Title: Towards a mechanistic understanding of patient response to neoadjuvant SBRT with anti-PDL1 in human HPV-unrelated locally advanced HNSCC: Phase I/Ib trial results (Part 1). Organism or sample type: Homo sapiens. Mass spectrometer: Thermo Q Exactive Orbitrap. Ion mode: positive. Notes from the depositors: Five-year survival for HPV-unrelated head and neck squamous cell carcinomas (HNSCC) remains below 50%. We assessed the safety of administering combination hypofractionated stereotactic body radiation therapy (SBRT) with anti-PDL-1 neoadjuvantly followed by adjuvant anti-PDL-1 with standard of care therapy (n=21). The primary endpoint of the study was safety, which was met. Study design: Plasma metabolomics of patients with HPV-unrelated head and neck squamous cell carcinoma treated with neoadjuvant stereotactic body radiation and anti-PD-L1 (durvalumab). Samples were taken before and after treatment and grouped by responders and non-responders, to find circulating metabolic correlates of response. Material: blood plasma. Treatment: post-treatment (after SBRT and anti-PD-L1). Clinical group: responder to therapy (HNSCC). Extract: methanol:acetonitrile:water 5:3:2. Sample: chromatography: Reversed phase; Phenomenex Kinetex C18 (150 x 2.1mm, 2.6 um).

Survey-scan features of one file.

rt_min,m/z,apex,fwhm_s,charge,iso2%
1.74,242.982,1.1e5,3,-,-
1.74,167.998,8.6e4,4,-,-
1.74,371.227,8.3e4,1,-,-
1.74,200.995,7.6e4,2,-,-
1.74,143.107,7.4e4,2,-,-
1.74,173.079,7.1e4,2,-,-
1.74,174.112,7.0e4,2,-,-
1.74,185.983,6.9e4,3,-,-
1.74,582.206,6.6e4,2,-,-
1.74,508.187,6.5e4,2,-,-
1.74,215.016,6.4e4,2,-,-
1.74,140.107,6.1e4,1,-,-
1.74,434.169,5.7e4,1,-,-
1.74,178.991,4.9e4,2,-,-
1.74,138.091,4.4e4,10,-,-
1.74,124.059,3.9e4,2,-,-
1.74,593.158,3.7e4,3,-,-
1.74,111.081,3.7e4,50,-,-
1.75,402.233,2.1e5,2,-,-
1.75,125.986,1.6e5,3,-,-
1.75,184.985,1.6e5,3,-,-
1.75,223.988,1.5e5,3,-,-
1.75,139.988,1.4e5,3,-,-
1.75,172.956,1.3e5,2,-,-
1.75,153.091,1.1e5,67,-,-
1.75,248.131,1.1e5,1,-,-
1.75,346.009,9.9e4,3,-,-
1.75,167.107,9.7e4,4,-,-
1.75,169.977,9.2e4,3,-,-
1.75,124.087,8.3e4,6,-,-
1.75,186.981,7.0e4,3,-,-
1.75,199.029,6.9e4,3,-,-
1.75,185.117,6.4e4,65,-,-
1.75,173.081,6.0e4,2,-,-
1.75,165.091,5.3e4,5,-,-
1.75,185.023,5.0e4,2,-,-
1.75,101.017,5.0e4,4,-,-
1.75,75.101,4.6e4,3,-,-
1.76,503.891,3.0e5,2,-,-
1.76,122.547,2.5e5,4,-,-
